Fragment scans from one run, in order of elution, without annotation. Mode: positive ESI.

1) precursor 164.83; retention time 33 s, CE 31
++++, over 50%:
132.05 / 134.02 / 145.97 / 146.98
+++, 20 to 50%:
118.01 / 132.97
++, 5 to 20%:
117.04 / 119.09 / 121.15 / 123.10 / 136.00 / 137.10 / 150.11 / 164.97
+, up to 5%:
107.19 / 108.13 / 120.05 / 148.04

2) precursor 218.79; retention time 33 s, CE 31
++++, over 50%:
200.88
++, 5 to 20%:
218.76

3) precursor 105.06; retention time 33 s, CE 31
++++, over 50%:
87.11

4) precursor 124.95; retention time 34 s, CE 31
++++, over 50%:
115.15
+++, 20 to 50%:
85.06
++, 5 to 20%:
81.17 / 82.06 / 97.14 / 98.05 / 101.69 / 107.18 / 116.18
+, up to 5%:
83.25 / 84.19 / 92.38 / 96.05 / 102.32 / 103.08 / 106.36 / 109.35 / 110.25

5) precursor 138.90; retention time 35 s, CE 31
++++, over 50%:
121.05
++, 5 to 20%:
83.10 / 93.09 / 95.14 / 109.04 / 111.14
+, up to 5%:
69.02 / 81.15 / 94.10 / 96.07 / 97.24 / 110.12 / 121.94 / 123.00 / 127.11 / 129.67 / 130.56 / 138.81

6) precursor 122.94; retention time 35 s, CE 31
++++, over 50%:
81.10 / 95.07 / 123.15
++, 5 to 20%:
57.16 / 57.86 / 67.16 / 79.05 / 93.06 / 103.12 / 104.20 / 107.36 / 113.48
+, up to 5%:
68.06 / 69.05 / 77.35 / 81.90 / 95.99 / 106.28

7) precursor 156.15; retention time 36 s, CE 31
++++, over 50%:
110.07
+, up to 5%:
95.17 / 111.07

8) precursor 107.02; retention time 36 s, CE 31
++++, over 50%:
89.10
++, 5 to 20%:
79.18 / 88.03 / 107.08
+, up to 5%:
75.08 / 91.23

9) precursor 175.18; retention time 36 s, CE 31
++++, over 50%:
116.11 / 157.15 / 158.15
+++, 20 to 50%:
60.19 / 130.10
++, 5 to 20%:
70.19 / 112.03
+, up to 5%:
72.25 / 114.21 / 115.26 / 117.17 / 131.21 / 133.24 / 140.16 / 159.10

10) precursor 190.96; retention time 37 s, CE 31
++++, over 50%:
122.94

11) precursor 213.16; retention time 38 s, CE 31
++++, over 50%:
196.04
++, 5 to 20%:
195.14

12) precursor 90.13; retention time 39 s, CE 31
++++, over 50%:
72.05

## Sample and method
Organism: Rattus norvegicus
Acquired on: Thermo Q Exactive Orbitrap
Method: positive mode, reversed phase C18-PFP
Material: brain tissue
Sample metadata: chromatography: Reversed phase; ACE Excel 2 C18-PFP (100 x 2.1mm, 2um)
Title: Cocaine administration and withdrawal
